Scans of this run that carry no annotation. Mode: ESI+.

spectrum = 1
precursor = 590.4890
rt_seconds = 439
      M/Z    height
===================
  161.115        57
  165.076        66
  179.153        66
  221.142        83
  233.081        66
  248.132        57
  263.244        54
  280.185        57
  283.025        63
  299.204        60
  299.259        57
  308.279        63
  311.225        66
  312.067        66
  316.186        66
  354.168        57
  379.246        57
  383.199        63
  401.295        57
  407.207        63
  411.362        74
  445.755        80
  467.312        57
  527.373        60
  545.459        63
  570.440       100
  588.407        63
  588.504        60
$$$$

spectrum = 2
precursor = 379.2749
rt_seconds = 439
      M/Z    height
===================
  105.036         4
  176.063         5
  177.067         9
  178.080         4
  179.063         4
  203.072        19
  204.080        23
  205.082         3
  232.075        36
  233.079         8
  250.086       100
  251.090        24
  268.094         4
$$$$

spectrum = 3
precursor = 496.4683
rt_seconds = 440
      M/Z    height
===================
  117.090         3
  127.149         4
  133.085        17
  155.180         5
  177.112        16
  221.138         5
  239.151         6
  283.176        28
  284.177         7
  285.280        19
  329.306         5
  435.365         3
  479.395       100
  480.398        27
  481.401         6
$$$$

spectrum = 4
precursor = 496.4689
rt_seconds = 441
      M/Z    height
===================
  133.086        14
  177.112        11
  221.137         3
  283.175        22
  284.176         3
  285.278         8
  329.304         6
  479.394       100
  480.398        27
  481.400         5
$$$$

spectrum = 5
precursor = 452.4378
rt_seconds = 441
      M/Z    height
===================
  133.086        17
  177.111        14
  221.140         6
  239.149        37
  285.279         7
  286.282         4
  329.306         7
  370.301         3
  435.368       100
  436.373        28
  437.370         7
$$$$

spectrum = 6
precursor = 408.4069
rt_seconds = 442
      M/Z    height
===================
  125.133         3
  127.146         3
  133.086        21
  151.096         5
  177.114         9
  195.122        30
  196.127         3
  197.224         4
  285.278         8
  347.318         3
  391.342       100
  392.345        17
  393.347         5
$$$$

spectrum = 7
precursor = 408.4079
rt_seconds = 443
      M/Z    height
===================
  133.086        31
  134.089         4
  151.097         3
  177.111        13
  195.123        39
  196.128         4
  197.228         4
  285.278         6
  329.307         3
  391.341       100
  392.344        30
  393.348         4
$$$$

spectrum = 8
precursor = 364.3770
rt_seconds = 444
      M/Z    height
===================
  105.033         5
  111.115         4
  113.132         4
  125.136         4
  127.148         4
  133.086        31
  134.092         5
  150.876         4
  151.097       100
  152.099        10
  153.104         6
  164.082         4
  167.082         4
  197.228         4
  233.190         4
  235.110         4
  241.246         5
  243.099        12
  257.189         4
  278.975         4
  285.282        17
  286.281         7
  296.202         4
  303.293         4
  315.307         5
  318.183         4
  347.315        59
  348.320        24
$$$$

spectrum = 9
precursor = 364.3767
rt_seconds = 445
      M/Z    height
===================
  106.040        12
  128.983        14
  133.087        37
  151.096       100
  152.100        10
  163.074        19
  164.083         9
  165.080         9
  199.100        11
  243.098        17
  257.769        14
  285.179         9
  285.271         9
  311.719         9
  340.159        15
  347.058        15
  347.315        67
  348.321        11
$$$$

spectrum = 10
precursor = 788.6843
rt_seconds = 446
      M/Z    height
===================
  115.110        35
  117.086        32
  133.084        31
  173.154       100
  175.139        37
  213.127        29
  214.121        40
  215.012        31
  217.081        31
  230.904        32
  231.194        72
  243.121        37
  289.237        43
  290.251        32
  291.215        29
  337.103        56
  348.277        31
  365.137        49
  367.267        32
  425.295        37
  477.341        31
  478.275        34
  577.324        31
  667.232        34
  735.881        31
  751.011        32
  755.562        32
  771.587        74
$$$$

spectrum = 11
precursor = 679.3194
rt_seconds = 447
      M/Z    height
===================
  337.105        51
  338.109        11
  339.106         3
  365.136       100
  366.138        30
  367.143         6
$$$$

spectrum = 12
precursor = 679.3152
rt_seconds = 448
      M/Z    height
===================
  337.106        50
  338.107         9
  365.135       100
  366.138        18
  367.138         3
$$$$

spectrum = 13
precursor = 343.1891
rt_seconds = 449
      M/Z    height
===================
  105.033        54
  106.038         6
  112.094         5
  115.958         4
  143.072         4
  163.075       100
  163.105         5
  164.082        10
  168.961         4
  174.082         4
  186.918         4
  221.116         4
  266.003         5
  267.269         4
  282.837         3
  325.183         3
  325.269         4
  327.280         4
  330.215         4
  341.263         4
$$$$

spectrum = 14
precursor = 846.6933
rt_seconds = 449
      M/Z    height
===================
  126.972        11
  177.117        12
  283.165        11
  283.263       100
  284.267        23
  285.270        10
  289.111        10
  296.774        10
  298.207        11
  312.000        10
  321.308        12
  341.201        10
  371.232        11
  389.000        12
  458.335        10
  464.866        10
  501.343        12
  533.260        13
  539.347        11
  543.961        16
  566.039        10
  593.167        12
  663.873        11
  689.817        10
  808.010        11
  812.509        11
  829.584        12
  845.063        10
$$$$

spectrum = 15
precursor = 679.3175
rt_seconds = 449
      M/Z    height
===================
  337.105        60
  338.105         8
  365.136       100
  366.139        26
  367.140         6
$$$$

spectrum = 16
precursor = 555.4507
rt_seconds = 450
      M/Z    height
===================
  102.067        13
  125.093        14
  135.101        12
  144.084        11
  151.115        11
  214.034        11
  215.126        12
  221.130        11
  225.056        11
  239.151        12
  241.138        11
  241.219        11
  253.213        11
  309.280       100
  310.288        36
  337.102        19
  361.033        11
  365.136        11
  403.277        12
  495.358        11
  533.274        11
  546.709        16
  546.879        40
  547.383        37
  547.892        24
  547.965        11
  549.350        17
  550.365        13
$$$$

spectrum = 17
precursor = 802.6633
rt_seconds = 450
      M/Z    height
===================
  177.117         9
  200.035         9
  283.262       100
  284.268        39
  287.160         9
  287.245        10
  296.178         9
  320.867        12
  326.978         9
  337.108         9
  337.173         9
  347.780         9
  358.319        11
  365.134        10
  383.097        10
  441.279        11
  482.000        10
  497.031        12
  579.385         9
  616.657        11
  662.439        10
  732.208        10
  756.891        11
  766.537         9
  785.411         9
  785.554        24
  786.558        13
  800.083        13
$$$$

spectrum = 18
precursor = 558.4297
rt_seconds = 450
      M/Z    height
===================
  109.050        10
  110.103        10
  111.046        10
  164.150         9
  183.172         9
  252.160        10
  305.152         8
  309.280       100
  310.278        27
  311.283        12
  312.289         9
  383.787         9
  398.234         8
  408.777         9
  516.463         8
  525.375        11
  541.372         8
  546.886        35
  547.390        23
  547.884        14
  548.379         8
  549.367        12
  549.854        12
  555.315         9
  555.355        14
  555.395        42
  555.897        36
  556.395        30
$$$$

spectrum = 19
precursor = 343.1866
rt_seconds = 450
      M/Z    height
===================
   97.097         5
  105.033        67
  106.036        10
  163.076       100
  163.110         6
  164.081        18
  166.122         4
  171.110         4
  183.008         5
  263.109         5
  292.199         5
  301.092         6
  341.257         7
  341.352         5
$$$$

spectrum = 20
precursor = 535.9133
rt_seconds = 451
      M/Z    height
===================
  109.099        13
  133.090        12
  177.113         8
  196.143         8
  212.124         8
  261.110        12
  309.280       100
  310.280        39
  311.292         8
  453.396        13
  457.349        44
  458.361        10
  484.785         7
  491.960         7
  512.999         8
  524.871        67
  525.373        26
  525.803         8
  525.872        12
  526.362         8
  527.351        25
  527.854        24
  528.350        13
  528.844        14
  533.387        67
  533.830         8
  533.887        39
  534.388        37
$$$$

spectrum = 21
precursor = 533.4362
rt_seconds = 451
      M/Z    height
===================
  105.041         5
  111.116         7
  133.086         9
  134.095         6
  218.149         6
  233.175         6
  254.144         5
  293.015         6
  307.204         6
  309.279       100
  310.281        20
  337.104         8
  347.199         5
  387.981         6
  394.209         6
  452.397        16
  453.399        11
  457.353        13
  476.304         5
  519.322         6
  524.871        20
  525.377        41
  525.868         6
  527.352        17
  527.860        22
  528.332         6
  531.369         9
  531.417         6
$$$$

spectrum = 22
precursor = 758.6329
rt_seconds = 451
      M/Z    height
===================
   97.103         7
  111.082         7
  137.065         6
  163.079         7
  230.001         6
  231.817         6
  243.153         7
  245.035         8
  283.262       100
  284.264        29
  285.271         6
  365.135         7
  366.133         7
  366.186         6
  379.262         6
  444.090         6
  470.235         6
  522.335         8
  590.038         6
  627.273         7
  681.659         6
  722.609         6
  742.532        18
  749.933         6
  750.483         7
  756.048        12
  756.456         6
  756.907         7
$$$$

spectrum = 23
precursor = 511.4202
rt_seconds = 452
      M/Z    height
===================
   97.064         8
   98.101         8
  133.081        11
  151.078         7
  153.138         7
  163.150         8
  177.115         7
  239.154         7
  243.193         8
  247.240         7
  287.706         8
  309.278       100
  310.280        28
  311.195         7
  317.710         8
  321.198         7
  350.187         7
  373.208         7
  465.369        11
  477.384         7
  491.364         9
  502.858        27
  503.360        37
  504.213         8
  504.353         9
  505.336        42
  505.596         7
  505.832        27
$$$$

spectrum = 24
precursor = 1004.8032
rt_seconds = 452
      M/Z    height
===================
  117.095        10
  133.097         7
  135.122         8
  169.111         7
  207.175         7
  221.142         9
  269.118         8
  302.138         7
  309.280       100
  310.282        34
  311.283         7
  357.126         7
  365.134        25
  366.141         7
  379.150         8
  441.801         7
  475.059         7
  494.202         7
  521.349         8
  529.091         7
  547.337         7
  561.321         9
  628.852         7
  658.403         8
  953.642         7
  988.682        10
 1001.642        11
 1002.640        13
$$$$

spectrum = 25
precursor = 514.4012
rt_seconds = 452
      M/Z    height
===================
   97.103         7
  109.095         6
  113.060         7
  179.145         7
  196.101         7
  199.125         7
  232.129        13
  239.148         7
  265.264         7
  309.279       100
  310.282        34
  320.176         7
  353.237         7
  377.240         7
  386.061         7
  393.207         7
  460.320         8
  500.240        12
  502.859        12
  503.361        19
  504.870         7
  505.342        26
  505.842        19
  506.327        11
  511.373        10
  511.879        23
  512.374        11
  512.881         8
$$$$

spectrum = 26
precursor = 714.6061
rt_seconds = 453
      M/Z    height
===================
  136.075         6
  177.113        10
  221.138         7
  243.143         7
  246.191         7
  265.165        10
  283.176         6
  283.265       100
  284.264        25
  309.199         7
  331.289         6
  365.144         8
  416.353         9
  427.760         6
  435.240         6
  446.658         6
  459.365         6
  514.256         6
  581.032         6
  627.223         6
  659.459         6
  696.491         8
  697.510        18
  703.487         6
  705.465         6
  712.000         7
  712.510         6
  712.550        10
$$$$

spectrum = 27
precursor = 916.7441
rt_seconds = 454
      M/Z    height
===================
   97.099         6
  101.063         5
  108.031         5
  133.085         7
  178.098         6
  232.930         6
  245.938         8
  256.969         5
  265.164         5
  309.279       100
  310.283        20
  321.927        12
  327.982         5
  339.945         7
  353.222         7
  353.304         8
  365.136        12
  397.243         5
  411.950         6
  451.959         7
  545.948         9
  565.962        12
  639.358         6
  657.968        10
  677.976        13
  789.992        20
  899.636         9
  900.636        10
$$$$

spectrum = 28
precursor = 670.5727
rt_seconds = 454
      M/Z    height
===================
   95.086         9
  123.128         8
  133.088         7
  163.075        28
  177.116         8
  201.986         8
  217.119         8
  223.134         8
  230.143         7
  265.164         7
  283.263       100
  284.267        36
  307.271         8
  309.198         8
  314.097        10
  329.139         8
  338.116         7
  344.160         8
  365.136         7
  406.141         8
  411.261         8
  415.345         9
  492.953        10
  494.061         8
  503.332         8
  631.948         8
  653.484        19
  654.493        11
$$$$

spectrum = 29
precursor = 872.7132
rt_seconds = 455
      M/Z    height
===================
   93.071         6
   95.083         6
   97.101         5
   98.103         6
  133.085        14
  134.086         6
  149.127         6
  161.138         7
  175.096         6
  219.124         8
  261.110         6
  291.265         7
  303.116         6
  307.253         6
  309.279       100
  310.283        47
  311.287         9
  317.078         6
  326.166         6
  350.716         7
  533.210         9
  535.310         6
  595.337        12
  638.838         6
  734.560         6
  855.600        14
  856.614        11
  870.391         6
$$$$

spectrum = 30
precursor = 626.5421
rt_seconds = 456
      M/Z    height
===================
   97.068         8
  111.117         8
  112.085         7
  125.095         6
  133.081         6
  147.112         6
  221.138        10
  222.149         9
  225.160         7
  255.244         6
  265.996         7
  277.228         6
  283.262       100
  284.264        27
  285.259         9
  293.161         7
  357.709         7
  364.210         6
  365.136         8
  371.221         8
  446.750         9
  499.245         7
  541.371         7
  545.402        10
  546.403        11
  609.455        19
  610.459        13
  617.427         7
$$$$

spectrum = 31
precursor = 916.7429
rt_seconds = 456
      M/Z    height
===================
  208.974        22
  230.931        19
  232.920        19
  236.961        20
  237.944        20
  247.928        29
  249.930        20
  255.092        19
  299.923        23
  309.277       100
  310.271        48
  319.935        51
  321.932        58
  328.955        25
  349.875        25
  411.934        22
  413.942        19
  433.936        27
  453.945        24
  454.930        37
  545.961        29
  563.972        36
  565.958        54
  657.970        35
  675.978        19
  677.983        88
  789.981        49
  894.537        19
$$$$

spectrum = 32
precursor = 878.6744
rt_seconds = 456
      M/Z    height
===================
  106.056        26
  117.091        29
  121.065        32
  142.074        26
  219.063        29
  222.140        26
  283.011        31
  291.153        26
  298.025        24
  309.277        54
  310.280        27
  346.088        28
  365.141        24
  366.141        37
  418.132        26
  426.167        26
  462.729        27
  496.144        24
  519.295        24
  529.081        26
  552.320        28
  595.327        86
  631.637        29
  639.456        28
  852.292        29
  874.621       100
  876.544        28
  876.656        45
$$$$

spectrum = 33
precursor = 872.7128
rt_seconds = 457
      M/Z    height
===================
  105.033         6
  133.088        12
  211.210         6
  231.079         6
  265.251         7
  289.209         6
  309.197         5
  309.278       100
  310.193         5
  310.285        17
  343.154         6
  344.153         5
  365.133        12
  371.217         6
  373.200         6
  438.752         5
  472.363         6
  515.379         5
  531.810         6
  581.406         5
  688.908         7
  710.766         6
  731.546         5
  810.328         6
  855.596        11
  856.601         7
  869.523         5
  869.916         5
$$$$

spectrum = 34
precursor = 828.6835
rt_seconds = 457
      M/Z    height
===================
   93.077         6
   95.084         7
   99.041         4
  109.104         4
  121.100         4
  122.104         4
  133.086         5
  135.080         4
  135.121        10
  173.152         8
  176.142         5
  191.177         4
  192.170         4
  193.197         5
  231.197         9
  232.193         5
  291.285         5
  309.280       100
  310.282        33
  353.207         4
  397.254         4
  401.227         4
  459.676         5
  551.299         5
  694.425         5
  811.575        14
  812.565         5
  813.589         7
$$$$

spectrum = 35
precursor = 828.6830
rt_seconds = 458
      M/Z    height
===================
   93.069         7
  111.113         6
  125.010         7
  133.087         6
  173.153        27
  175.137         6
  183.115         6
  193.902         8
  231.133         9
  231.195        18
  253.184         7
  289.121         7
  289.233        12
  290.255         6
  294.160         7
  309.278       100
  310.282        18
  311.000         6
  316.859         7
  332.150         7
  337.108         8
  439.256         6
  519.386        12
  539.352         7
  704.410         7
  793.550         7
  811.578        17
  812.584        23
$$$$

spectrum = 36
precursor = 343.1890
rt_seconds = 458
      M/Z    height
===================
   99.086         4
  105.034        42
  106.036        10
  120.081         3
  133.024         4
  163.076       100
  164.077        16
  165.076         4
  167.108         3
  200.868         3
  251.135         3
  291.190         3
  295.196         6
  299.882         4
  305.166         4
  313.182         4
  331.209         5
  332.937         3
$$$$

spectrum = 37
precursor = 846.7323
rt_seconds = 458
      M/Z    height
===================
   99.084        43
  117.093        37
  119.044        33
  124.045        37
  147.114        37
  170.993        41
  173.155        60
  177.051        33
  227.147        35
  231.195        52
  233.175        43
  236.227        33
  289.246        51
  295.195        56
  313.202       100
  331.213        56
  337.115        51
  363.341        33
  372.970        37
  389.223        33
  405.307        35
  407.308        33
  432.308        40
  551.431        52
  789.551        33
  808.971        33
  830.621        68
  844.519        37
$$$$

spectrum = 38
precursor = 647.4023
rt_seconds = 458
      M/Z    height
===================
  105.037         8
  123.963         8
  149.060        21
  233.081         8
  239.093        13
  310.157         9
  337.105       100
  365.134        13
  371.148         8
  388.298         8
  391.276         8
  391.781         8
  434.328         9
  527.393        19
  566.401        10
  567.446         8
  568.475         8
  583.349         8
  602.416        20
  603.427        11
  605.434         9
  608.428        11
  614.925         9
  625.434        17
  643.883         9
  644.428         8
  645.387        12
  645.456        11
$$$$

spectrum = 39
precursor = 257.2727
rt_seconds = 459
      M/Z    height
===================
   97.067        33
   97.101        24
  103.075       100
  104.079        31
  107.087        28
  111.083        25
  117.091        51
  118.095        25
  121.098        30
  135.117        57
  137.093        25
  143.127        30
  145.120        28
  149.135        51
  154.136        28
  159.137        29
  160.067        31
  160.140        25
  161.082        25
  163.078        43
  167.144        67
  177.155        27
  181.160        28
  187.169        47
  188.178        29
  201.181        25
  219.213        54
  255.181        33
$$$$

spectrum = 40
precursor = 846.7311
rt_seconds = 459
      M/Z    height
===================
  115.111        34
  117.089        33
  173.154       100
  175.157        19
  177.120        27
  201.162        19
  231.193        48
  232.202        23
  233.171        27
  248.192        19
  289.234        31
  289.280        27
  294.207        20
  295.197        23
  307.264        18
  313.206        24
  331.219        33
  332.203        18
  347.288        30
  349.254        19
  365.148        29
  365.288        26
  443.320        19
  463.363        21
  529.338        19
  552.436        22
  829.618        31
  830.639        26
$$$$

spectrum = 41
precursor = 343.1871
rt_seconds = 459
      M/Z    height
===================
  105.033        46
  106.038         7
  163.075       100
  164.079        12
  165.078         3
  167.146         4
  221.113         4
  227.209         4
  295.915         3
  313.210         3
  314.210         4
  320.828         4
  326.274         5
  331.213         3
  341.388         4
$$$$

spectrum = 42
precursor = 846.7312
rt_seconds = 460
      M/Z    height
===================
  115.114        18
  117.090        23
  159.136        15
  162.993        15
  168.099        16
  173.154       100
  174.154        34
  175.133        26
  189.153        17
  231.194        80
  232.199        16
  233.182        14
  234.178        21
  249.206        14
  274.217        14
  289.243        21
  290.238        24
  291.220        14
  291.253        14
  347.277        23
  365.131        26
  486.358        15
  505.412        14
  671.667        14
  721.530        17
  829.625        52
  830.630        27
  843.588        15
$$$$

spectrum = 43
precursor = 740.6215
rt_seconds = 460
      M/Z    height
===================
   91.057         7
   99.043         6
  101.061         6
  117.091         6
  123.115         6
  133.083        11
  139.109         6
  141.117         6
  163.148         6
  177.133         6
  217.122         6
  221.136         6
  265.256         7
  278.036         6
  285.240         6
  309.185         6
  309.280       100
  310.280        60
  314.252         7
  319.181         9
  327.763         6
  472.372         6
  723.525        26
  724.536        14
  725.543         9
  737.378         7
  738.392         6
  738.516        10
$$$$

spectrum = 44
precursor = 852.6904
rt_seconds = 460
      M/Z    height
===================
  125.095        41
  197.113        34
  231.206        38
  233.987        34
  269.171        36
  271.151        40
  293.226        33
  309.282        34
  313.055        34
  313.206        36
  337.103        29
  338.127        34
  341.231        33
  347.280        34
  351.286        34
  365.140        33
  395.209        38
  475.124        47
  485.350        36
  629.441        33
  671.425        34
  737.884        33
  760.582        47
  809.022        34
  848.662       100
  849.282        34
  849.468        57
  849.661        40
$$$$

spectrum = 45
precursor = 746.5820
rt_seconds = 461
      M/Z    height
===================
  141.110        49
  309.306        56
  310.272        51
  325.976        56
  337.109        49
  361.207        54
  363.289        59
  366.144        49
  396.229        51
  419.226        49
  430.982        56
  463.264        49
  478.354        49
  499.418        59
  545.376        49
  551.307        54
  606.392        69
  633.273        69
  634.299        64
  653.408        54
  688.392        51
  699.538        56
  707.511        56
  710.513        49
  722.824        54
  742.567       100
  743.569        85
  744.545        90
$$$$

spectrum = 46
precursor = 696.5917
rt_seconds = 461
      M/Z    height
===================
   98.121         7
  105.074         5
  107.087         5
  133.088         9
  177.111         6
  210.122         5
  261.055         5
  262.107         5
  263.893         5
  299.245         5
  309.185         8
  309.279       100
  310.281        18
  310.352         6
  311.288         9
  337.113         7
  353.084         6
  365.136         6
  381.109         6
  415.246         6
  416.085         6
  439.873         5
  554.350         5
  591.450         6
  655.921         6
  679.501        32
  680.516        13
  681.496         7
$$$$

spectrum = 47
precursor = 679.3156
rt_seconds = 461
      M/Z    height
===================
  337.105        46
  338.107        11
  365.137       100
  366.141        27
  367.140         4
$$$$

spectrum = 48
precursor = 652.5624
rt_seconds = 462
      M/Z    height
===================
  133.085         3
  177.114         6
  309.278        37
  310.282        10
  337.104       100
  338.109        24
  339.110         9
  371.240         3
  635.473        17
  636.476         6
$$$$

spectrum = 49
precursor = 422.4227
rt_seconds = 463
      M/Z    height
===================
   97.967         8
  107.089         8
  119.089         8
  133.088        13
  147.119         6
  151.096         7
  171.135         8
  173.160         7
  177.115         8
  193.194         9
  195.025         6
  195.123        19
  204.153         7
  213.217         8
  245.156         7
  248.129         7
  294.716         9
  299.292         7
  331.204        13
  337.103        10
  339.272         7
  365.129        14
  375.329         7
  377.325        13
  405.354       100
  406.361        28
  406.409         7
  407.363        11
$$$$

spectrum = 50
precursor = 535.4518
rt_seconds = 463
      M/Z    height
===================
  124.083        53
  133.086        23
  146.096        24
  155.100        32
  158.056        24
  177.107        30
  244.155        32
  265.167        26
  313.238        24
  313.326        29
  341.782        33
  344.083        26
  395.292        29
  404.291        28
  414.242        24
  414.764        24
  467.364        24
  474.037        24
  494.322        40
  520.360        27
  526.888        66
  527.389       100
  527.898        42
  528.172        31
  528.391        24
  529.361        31
  532.421        27
  533.337        24
$$$$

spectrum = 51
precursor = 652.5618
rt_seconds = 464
      M/Z    height
===================
  133.085         5
  244.164         3
  265.157         4
  305.027         3
  309.277        21
  335.955         4
  336.993         4
  337.106       100
  338.109        23
  339.110         4
  449.014         3
  473.414         3
  616.391         4
  635.467         6
$$$$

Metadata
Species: Homo sapiens
Mass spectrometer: maXis
Material: skin swab
Data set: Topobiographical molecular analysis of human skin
